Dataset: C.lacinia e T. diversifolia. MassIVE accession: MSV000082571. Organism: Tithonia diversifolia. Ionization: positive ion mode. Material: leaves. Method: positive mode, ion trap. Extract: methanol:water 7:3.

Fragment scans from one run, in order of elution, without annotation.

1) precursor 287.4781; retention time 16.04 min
peakList = [(161.170, 14), (163.207, 17), (173.177, 12), (175.196, 9), (177.202, 10), (201.241, 10), (213.233, 24), (227.287, 11), (231.273, 28), (269.297, 100)]

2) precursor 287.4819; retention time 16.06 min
peakList = [(185.193, 11), (187.169, 18), (189.218, 9), (201.217, 13), (213.228, 29), (227.246, 9), (229.228, 9), (231.244, 30), (243.269, 14), (269.307, 100)]

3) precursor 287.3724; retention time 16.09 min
peakList = [(171.184, 15), (173.148, 19), (175.141, 9), (185.204, 9), (189.237, 8), (199.197, 15), (203.163, 9), (213.199, 23), (231.253, 28), (269.302, 100)]

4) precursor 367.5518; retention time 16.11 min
peakList = [(183.181, 38), (187.168, 14), (201.194, 49), (211.247, 12), (219.213, 18), (229.195, 93), (243.250, 8), (247.184, 65), (261.144, 9), (265.228, 100)]

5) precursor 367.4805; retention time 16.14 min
peakList = [(155.141, 11), (183.217, 20), (187.208, 14), (193.158, 12), (201.199, 31), (211.132, 23), (219.177, 16), (229.201, 100), (247.223, 68), (265.206, 91)]

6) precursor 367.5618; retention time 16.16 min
peakList = [(157.159, 6), (159.181, 6), (161.196, 6), (183.167, 14), (185.209, 6), (201.195, 36), (219.212, 21), (229.184, 100), (247.181, 47), (265.191, 66)]

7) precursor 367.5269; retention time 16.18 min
peakList = [(173.176, 12), (183.193, 18), (185.188, 9), (187.207, 12), (201.180, 50), (211.148, 14), (219.155, 19), (229.191, 100), (247.196, 52), (265.203, 91)]

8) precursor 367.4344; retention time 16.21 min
peakList = [(173.199, 15), (183.219, 30), (185.162, 8), (187.202, 10), (201.247, 39), (211.189, 17), (219.161, 12), (229.198, 66), (247.189, 59), (265.217, 100)]

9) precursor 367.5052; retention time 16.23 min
peakList = [(168.203, 12), (173.194, 21), (183.157, 34), (201.190, 58), (211.179, 18), (219.214, 28), (229.203, 100), (247.193, 97), (265.239, 76), (283.260, 20)]

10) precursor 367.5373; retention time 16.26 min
peakList = [(157.164, 8), (171.163, 10), (183.209, 19), (201.213, 49), (205.233, 7), (211.221, 15), (219.176, 16), (229.192, 100), (247.198, 79), (265.199, 100)]

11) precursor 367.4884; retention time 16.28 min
peakList = [(168.147, 8), (183.214, 33), (187.190, 11), (201.238, 44), (203.214, 9), (211.192, 12), (219.175, 27), (229.175, 100), (247.235, 61), (265.211, 88)]

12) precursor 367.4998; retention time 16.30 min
peakList = [(147.154, 8), (169.148, 8), (173.202, 23), (183.210, 17), (201.231, 45), (211.207, 41), (219.216, 29), (229.176, 100), (247.216, 85), (265.222, 58)]

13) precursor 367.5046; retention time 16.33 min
peakList = [(149.117, 11), (173.152, 12), (183.194, 29), (187.210, 11), (201.199, 46), (211.128, 24), (219.229, 30), (229.220, 99), (247.204, 100), (265.266, 82)]

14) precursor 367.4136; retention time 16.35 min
peakList = [(173.168, 15), (183.182, 29), (184.211, 9), (185.206, 7), (201.200, 48), (211.199, 20), (219.229, 20), (229.192, 100), (247.227, 65), (265.198, 84)]

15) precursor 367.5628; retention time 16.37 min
peakList = [(173.198, 25), (183.237, 23), (187.157, 14), (189.170, 10), (201.201, 51), (211.202, 19), (219.259, 15), (229.189, 100), (247.201, 75), (265.203, 90)]

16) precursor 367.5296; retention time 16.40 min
peakList = [(145.187, 12), (173.200, 21), (183.208, 30), (187.194, 16), (201.195, 51), (203.154, 11), (219.276, 20), (229.196, 79), (247.209, 80), (265.196, 100)]

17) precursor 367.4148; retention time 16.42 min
peakList = [(169.180, 9), (173.160, 13), (185.182, 11), (201.228, 38), (211.216, 14), (219.241, 13), (229.194, 100), (233.168, 9), (247.220, 62), (265.196, 51)]

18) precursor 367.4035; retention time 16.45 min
peakList = [(157.186, 12), (173.155, 19), (183.213, 34), (187.194, 15), (201.226, 43), (211.185, 22), (219.181, 21), (229.210, 100), (247.207, 57), (265.196, 58)]

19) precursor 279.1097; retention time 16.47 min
peakList = [(109.086, 4), (149.118, 68), (167.108, 7), (201.195, 9), (204.793, 4), (205.068, 29), (207.023, 8), (219.161, 100), (223.087, 6), (233.242, 2)]

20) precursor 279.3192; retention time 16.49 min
peakList = [(149.087, 58), (201.103, 18), (205.179, 25), (219.152, 100), (223.148, 3), (261.180, 3)]

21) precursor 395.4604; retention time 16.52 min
peakList = [(169.169, 22), (181.135, 43), (197.162, 52), (199.143, 17), (201.147, 22), (215.176, 62), (225.149, 36), (243.179, 100), (261.209, 73), (275.249, 30)]

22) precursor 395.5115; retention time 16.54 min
peakList = [(173.181, 15), (181.147, 17), (197.166, 26), (199.196, 16), (215.188, 67), (225.204, 35), (243.205, 100), (261.172, 55), (275.194, 32), (293.261, 15)]

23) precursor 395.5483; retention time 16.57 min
peakList = [(169.186, 19), (181.207, 29), (197.185, 42), (201.165, 18), (215.193, 63), (225.186, 30), (243.175, 93), (261.207, 100), (275.199, 37), (293.219, 21)]

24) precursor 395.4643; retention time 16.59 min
peakList = [(169.184, 18), (181.179, 22), (197.197, 34), (215.214, 74), (225.164, 25), (243.134, 100), (247.166, 19), (261.205, 55), (275.181, 27), (293.152, 26)]

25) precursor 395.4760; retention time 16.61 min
peakList = [(169.205, 22), (187.216, 28), (197.180, 46), (201.177, 32), (215.180, 47), (225.160, 32), (243.203, 100), (261.179, 90), (275.205, 47), (293.204, 22)]

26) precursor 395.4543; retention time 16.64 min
peakList = [(171.191, 19), (181.177, 21), (197.215, 37), (199.217, 24), (201.160, 19), (215.183, 65), (225.179, 28), (243.158, 100), (261.167, 67), (275.182, 42)]

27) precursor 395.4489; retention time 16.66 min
peakList = [(181.179, 32), (197.136, 45), (199.125, 32), (215.188, 90), (225.157, 27), (233.262, 23), (243.190, 100), (261.146, 72), (275.159, 30), (293.176, 21)]

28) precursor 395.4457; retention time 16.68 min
peakList = [(181.154, 46), (197.179, 38), (199.212, 32), (201.158, 29), (215.220, 51), (225.204, 47), (243.168, 100), (261.191, 71), (275.170, 51), (293.220, 36)]

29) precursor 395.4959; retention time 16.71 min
peakList = [(181.199, 28), (197.168, 42), (201.208, 22), (215.184, 86), (225.163, 38), (243.185, 84), (261.201, 100), (275.198, 22), (279.194, 18), (293.216, 20)]

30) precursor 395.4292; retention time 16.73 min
peakList = [(179.151, 31), (181.162, 25), (187.167, 27), (197.187, 37), (199.182, 29), (215.188, 93), (225.146, 67), (243.166, 100), (261.166, 66), (293.218, 29)]

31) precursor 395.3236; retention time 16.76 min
peakList = [(169.146, 27), (181.180, 27), (197.135, 46), (199.179, 23), (215.179, 65), (225.172, 38), (243.143, 100), (261.198, 72), (275.246, 32), (333.317, 24)]

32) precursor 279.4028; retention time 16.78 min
peakList = [(149.094, 41), (191.143, 2), (201.148, 22), (204.243, 3), (205.109, 30), (217.117, 2), (219.120, 100), (273.211, 7)]

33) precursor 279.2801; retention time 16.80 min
peakList = [(138.179, 5), (149.080, 59), (191.181, 3), (200.937, 7), (201.174, 11), (204.987, 16), (205.188, 11), (219.100, 100), (223.250, 3), (261.299, 5)]

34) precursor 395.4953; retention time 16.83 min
peakList = [(181.181, 41), (197.240, 44), (199.206, 19), (201.204, 39), (215.170, 83), (225.167, 47), (233.204, 21), (243.175, 100), (261.174, 94), (275.235, 48)]

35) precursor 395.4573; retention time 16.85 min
peakList = [(161.180, 16), (169.197, 17), (181.128, 36), (187.175, 20), (197.135, 26), (215.190, 86), (225.175, 43), (243.144, 100), (261.197, 55), (275.212, 27)]

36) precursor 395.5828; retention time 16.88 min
peakList = [(181.168, 43), (191.209, 21), (197.135, 36), (199.182, 28), (215.158, 56), (225.155, 40), (243.146, 100), (261.170, 78), (275.166, 31), (293.245, 34)]

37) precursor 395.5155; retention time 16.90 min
peakList = [(163.156, 14), (181.203, 23), (187.224, 14), (197.128, 26), (199.149, 19), (215.170, 61), (225.144, 25), (243.159, 100), (261.172, 96), (275.206, 42)]

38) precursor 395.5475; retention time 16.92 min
peakList = [(181.188, 21), (187.151, 16), (197.165, 26), (215.178, 55), (225.178, 35), (233.167, 14), (243.186, 100), (261.186, 48), (275.228, 21), (279.194, 11)]

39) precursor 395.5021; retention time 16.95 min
peakList = [(181.180, 27), (187.205, 30), (197.160, 59), (199.162, 24), (201.164, 24), (215.195, 95), (225.203, 50), (243.180, 95), (261.164, 100), (275.235, 25)]

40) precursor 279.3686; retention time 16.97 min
peakList = [(149.110, 41), (173.151, 2), (201.131, 12), (203.807, 2), (204.857, 3), (205.152, 23), (215.117, 3), (219.110, 100), (243.211, 3)]

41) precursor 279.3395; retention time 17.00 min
peakList = [(149.135, 45), (167.143, 2), (177.148, 3), (197.179, 3), (201.147, 21), (205.189, 24), (219.139, 100), (223.109, 3)]

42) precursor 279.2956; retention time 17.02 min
peakList = [(149.132, 83), (191.179, 2), (201.125, 17), (205.124, 26), (219.169, 100), (223.117, 3), (233.111, 2), (243.088, 3), (251.086, 5)]

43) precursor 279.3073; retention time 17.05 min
peakList = [(121.054, 2), (149.167, 57), (167.211, 3), (201.117, 18), (205.126, 10), (218.180, 3), (219.133, 100), (261.201, 4), (262.742, 3)]

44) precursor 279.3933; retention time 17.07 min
peakList = [(149.105, 27), (191.086, 6), (197.211, 4), (201.160, 21), (204.123, 3), (205.169, 27), (219.094, 100), (233.224, 7), (235.117, 4), (261.212, 6)]

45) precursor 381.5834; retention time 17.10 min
peakList = [(173.220, 20), (181.183, 34), (187.181, 24), (197.181, 50), (215.193, 71), (225.171, 35), (243.158, 100), (261.197, 81), (275.186, 32), (293.160, 30)]

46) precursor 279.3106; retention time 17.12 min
peakList = [(137.055, 5), (149.091, 83), (167.148, 3), (187.180, 4), (201.129, 25), (205.148, 28), (217.086, 2), (219.142, 100), (238.242, 3), (261.302, 3)]

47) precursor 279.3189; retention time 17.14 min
peakList = [(149.109, 89), (151.117, 4), (181.165, 9), (201.133, 29), (205.057, 28), (205.227, 6), (215.117, 2), (219.116, 100), (223.179, 3), (261.264, 12)]

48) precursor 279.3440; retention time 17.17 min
peakList = [(149.109, 44), (173.178, 4), (191.122, 8), (201.132, 19), (205.141, 18), (205.260, 3), (219.111, 100), (260.929, 3)]

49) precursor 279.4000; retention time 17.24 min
peakList = [(149.151, 59), (201.120, 15), (204.843, 10), (205.167, 23), (219.132, 100), (243.180, 3)]

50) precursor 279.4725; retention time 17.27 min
peakList = [(149.128, 47), (151.179, 3), (164.148, 2), (201.122, 18), (204.821, 5), (205.171, 25), (219.135, 100)]

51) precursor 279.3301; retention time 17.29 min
peakList = [(149.137, 64), (171.086, 4), (173.179, 3), (201.095, 11), (205.176, 32), (219.112, 100), (236.839, 8), (241.117, 6), (243.151, 4), (261.180, 3)]

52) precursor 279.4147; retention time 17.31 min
peakList = [(149.099, 25), (201.149, 9), (205.109, 17), (219.123, 100), (243.297, 3)]

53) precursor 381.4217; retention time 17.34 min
peakList = [(163.124, 21), (181.193, 41), (197.173, 51), (201.158, 20), (215.188, 57), (225.166, 40), (243.170, 100), (261.166, 69), (275.182, 47), (293.169, 19)]

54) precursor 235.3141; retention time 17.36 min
peakList = [(129.079, 93), (131.143, 83), (135.029, 33), (143.015, 51), (147.169, 100), (161.181, 30), (173.141, 37), (175.124, 60), (197.148, 28), (217.255, 95)]

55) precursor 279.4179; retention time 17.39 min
peakList = [(149.111, 61), (165.117, 5), (189.148, 5), (201.114, 15), (205.133, 30), (219.141, 100), (223.170, 9), (243.086, 4), (260.304, 4), (261.220, 6)]

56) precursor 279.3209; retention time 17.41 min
peakList = [(149.132, 49), (173.211, 4), (201.151, 20), (205.130, 29), (219.140, 100), (233.242, 3), (261.119, 4)]

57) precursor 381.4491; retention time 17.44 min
peakList = [(181.170, 16), (197.129, 18), (199.155, 12), (215.184, 47), (225.203, 39), (233.196, 16), (243.172, 100), (261.208, 74), (275.222, 24), (293.210, 18)]

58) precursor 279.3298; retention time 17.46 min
peakList = [(149.093, 31), (201.061, 5), (205.132, 25), (219.112, 100), (223.179, 5), (251.273, 5), (261.151, 15)]

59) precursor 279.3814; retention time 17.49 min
peakList = [(149.149, 58), (191.173, 8), (201.099, 6), (205.144, 63), (219.083, 100)]

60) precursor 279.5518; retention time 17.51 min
peakList = [(137.117, 3), (149.088, 42), (201.150, 7), (204.905, 5), (205.132, 13), (214.993, 7), (219.108, 100), (261.168, 5)]

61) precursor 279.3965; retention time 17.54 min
peakList = [(139.117, 3), (149.126, 26), (173.211, 3), (191.156, 4), (201.104, 14), (205.127, 25), (219.128, 100), (223.157, 4), (233.179, 3)]

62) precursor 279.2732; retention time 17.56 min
peakList = [(149.107, 75), (197.085, 6), (201.144, 32), (204.933, 6), (205.217, 21), (219.122, 100), (221.242, 6), (223.117, 4), (233.117, 5), (261.110, 10)]

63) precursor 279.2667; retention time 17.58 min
peakList = [(141.086, 2), (149.139, 66), (187.180, 4), (191.144, 14), (201.104, 3), (204.973, 17), (205.180, 5), (219.123, 100), (223.273, 4)]

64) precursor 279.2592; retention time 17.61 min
peakList = [(149.104, 64), (157.179, 3), (191.148, 5), (201.090, 19), (205.151, 24), (219.085, 100), (243.210, 3), (261.236, 7)]

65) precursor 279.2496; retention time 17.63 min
peakList = [(149.125, 39), (173.085, 3), (191.086, 4), (201.208, 18), (204.978, 10), (219.162, 100), (264.242, 4)]

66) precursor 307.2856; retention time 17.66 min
peakList = [(149.104, 6), (165.180, 5), (187.227, 46), (215.177, 32), (219.101, 10), (247.250, 100)]

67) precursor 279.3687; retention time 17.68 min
peakList = [(149.141, 76), (167.162, 3), (201.230, 16), (205.111, 32), (215.166, 3), (219.120, 100), (223.179, 5), (247.180, 3)]

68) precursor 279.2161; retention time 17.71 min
peakList = [(149.131, 50), (187.148, 3), (201.192, 12), (205.182, 13), (215.149, 3), (218.211, 4), (219.135, 100), (222.931, 3), (223.237, 2), (233.117, 2)]

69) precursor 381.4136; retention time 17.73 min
peakList = [(179.136, 22), (181.174, 45), (197.178, 54), (201.166, 31), (215.150, 85), (225.151, 23), (243.189, 100), (261.186, 78), (275.231, 45), (293.235, 37)]

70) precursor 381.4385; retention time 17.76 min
peakList = [(181.155, 26), (187.178, 22), (197.195, 44), (199.175, 24), (215.157, 30), (225.166, 55), (233.210, 20), (243.161, 85), (261.229, 100), (293.266, 24)]

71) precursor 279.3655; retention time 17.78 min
peakList = [(149.096, 60), (173.203, 8), (189.211, 6), (201.144, 26), (205.108, 34), (219.149, 100), (243.273, 3), (247.217, 5), (260.273, 3), (261.271, 5)]

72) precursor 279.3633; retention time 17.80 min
peakList = [(149.086, 83), (175.117, 6), (201.150, 26), (203.898, 10), (204.965, 29), (205.162, 14), (215.211, 5), (219.168, 100), (243.204, 11), (261.164, 5)]

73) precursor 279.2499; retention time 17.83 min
peakList = [(149.119, 44), (167.153, 2), (198.148, 2), (201.146, 13), (204.842, 3), (205.177, 9), (219.145, 100), (220.273, 2), (229.242, 2)]

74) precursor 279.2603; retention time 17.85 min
peakList = [(91.086, 2), (149.119, 58), (159.117, 2), (163.023, 4), (173.178, 7), (201.095, 15), (205.146, 7), (219.140, 100)]

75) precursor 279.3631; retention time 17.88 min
peakList = [(149.110, 43), (163.055, 4), (201.134, 25), (205.138, 27), (219.130, 100), (259.774, 5), (261.148, 3)]

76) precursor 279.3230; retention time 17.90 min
peakList = [(149.108, 62), (197.242, 2), (201.135, 16), (205.116, 22), (219.130, 100), (222.805, 3)]

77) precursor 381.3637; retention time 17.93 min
peakList = [(181.196, 28), (184.192, 16), (187.187, 21), (197.220, 36), (199.187, 20), (215.167, 59), (225.146, 40), (243.165, 100), (261.168, 65), (275.208, 23)]

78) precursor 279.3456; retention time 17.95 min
peakList = [(149.138, 52), (201.075, 19), (201.257, 7), (205.075, 15), (219.129, 100), (223.117, 5), (261.179, 7)]

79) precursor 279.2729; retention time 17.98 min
peakList = [(141.117, 3), (149.117, 32), (201.159, 14), (205.073, 21), (219.142, 100), (223.256, 4), (237.273, 2), (258.711, 8), (260.304, 2)]

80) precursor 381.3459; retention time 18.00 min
peakList = [(181.167, 38), (197.165, 54), (199.251, 20), (201.113, 17), (215.195, 62), (225.147, 32), (243.135, 100), (261.162, 92), (275.172, 29), (293.258, 26)]

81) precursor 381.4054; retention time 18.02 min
peakList = [(181.101, 21), (197.148, 20), (199.228, 28), (215.183, 57), (225.163, 39), (233.221, 28), (243.164, 100), (261.162, 89), (275.209, 32), (293.203, 20)]

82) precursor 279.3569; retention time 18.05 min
peakList = [(149.100, 43), (165.180, 4), (172.992, 7), (199.211, 5), (201.107, 17), (205.109, 18), (205.202, 2), (215.179, 3), (219.123, 100)]

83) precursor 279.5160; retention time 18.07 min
peakList = [(149.145, 24), (201.149, 24), (205.149, 18), (219.144, 100), (243.211, 2), (261.192, 2)]

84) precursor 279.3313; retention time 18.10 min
peakList = [(149.092, 40), (167.211, 2), (187.086, 3), (197.086, 4), (201.130, 21), (205.143, 18), (219.112, 100), (223.117, 4), (243.273, 3)]

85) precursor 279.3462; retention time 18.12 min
peakList = [(149.139, 40), (201.156, 16), (205.099, 13), (219.127, 100), (261.165, 2)]

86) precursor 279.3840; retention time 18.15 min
peakList = [(149.110, 51), (201.140, 16), (204.221, 3), (205.144, 24), (219.113, 100), (255.023, 2), (261.227, 4)]

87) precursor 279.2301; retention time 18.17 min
peakList = [(116.116, 4), (149.112, 61), (187.086, 3), (197.211, 6), (201.049, 12), (203.964, 6), (205.105, 36), (219.148, 100), (219.278, 13), (237.215, 4)]

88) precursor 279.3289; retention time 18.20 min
peakList = [(149.142, 71), (173.086, 5), (189.148, 5), (195.085, 4), (201.099, 28), (204.763, 2), (205.135, 27), (207.023, 4), (219.138, 100), (223.055, 7)]

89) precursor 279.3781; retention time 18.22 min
peakList = [(149.119, 40), (187.179, 5), (201.141, 20), (204.869, 3), (205.183, 23), (219.151, 100), (243.153, 2), (261.086, 6)]

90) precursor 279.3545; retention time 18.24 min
peakList = [(149.133, 56), (159.117, 8), (165.148, 2), (173.179, 7), (201.129, 18), (205.049, 26), (215.165, 3), (219.115, 100), (243.225, 7), (261.157, 4)]

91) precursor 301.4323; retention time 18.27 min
peakList = [(171.138, 11), (173.210, 15), (175.215, 12), (189.203, 15), (201.231, 14), (213.259, 22), (227.269, 27), (241.305, 16), (283.326, 100), (284.274, 12)]

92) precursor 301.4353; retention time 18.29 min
peakList = [(147.186, 11), (173.222, 10), (175.223, 14), (189.196, 12), (213.207, 25), (217.253, 13), (227.256, 26), (231.219, 10), (241.258, 15), (283.310, 100)]

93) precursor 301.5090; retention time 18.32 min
peakList = [(159.177, 12), (199.208, 12), (203.235, 17), (213.238, 29), (217.251, 14), (227.251, 27), (231.251, 15), (243.291, 14), (273.307, 11), (283.330, 100)]

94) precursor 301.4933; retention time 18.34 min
peakList = [(159.169, 9), (185.232, 14), (199.159, 7), (203.190, 8), (217.188, 9), (227.258, 20), (231.185, 12), (241.292, 6), (245.261, 11), (283.323, 100)]

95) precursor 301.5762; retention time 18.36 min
peakList = [(157.176, 7), (185.214, 10), (189.245, 10), (203.213, 9), (213.269, 15), (217.267, 13), (227.278, 17), (231.187, 11), (273.277, 8), (283.284, 100)]

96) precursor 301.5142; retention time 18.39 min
peakList = [(133.142, 13), (157.174, 12), (161.175, 17), (185.215, 14), (187.144, 14), (199.193, 15), (213.218, 21), (217.182, 13), (231.201, 17), (283.339, 100)]

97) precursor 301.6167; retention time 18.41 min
peakList = [(177.231, 17), (185.169, 14), (191.245, 10), (199.200, 11), (201.144, 6), (203.216, 11), (213.257, 31), (227.289, 37), (231.252, 20), (283.318, 100)]

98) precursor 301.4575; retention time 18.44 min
peakList = [(145.185, 16), (159.201, 22), (173.218, 12), (175.215, 20), (199.185, 20), (203.251, 15), (213.246, 36), (227.249, 23), (231.208, 23), (283.292, 100)]

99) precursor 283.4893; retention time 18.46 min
peakList = [(131.090, 16), (157.200, 19), (159.179, 45), (189.228, 29), (199.202, 64), (201.236, 42), (213.249, 100), (215.244, 16), (227.264, 85), (241.180, 48)]

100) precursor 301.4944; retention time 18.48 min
peakList = [(163.070, 6), (173.133, 11), (189.174, 7), (199.235, 22), (203.260, 8), (213.192, 23), (227.250, 12), (229.238, 6), (245.244, 8), (283.313, 100)]
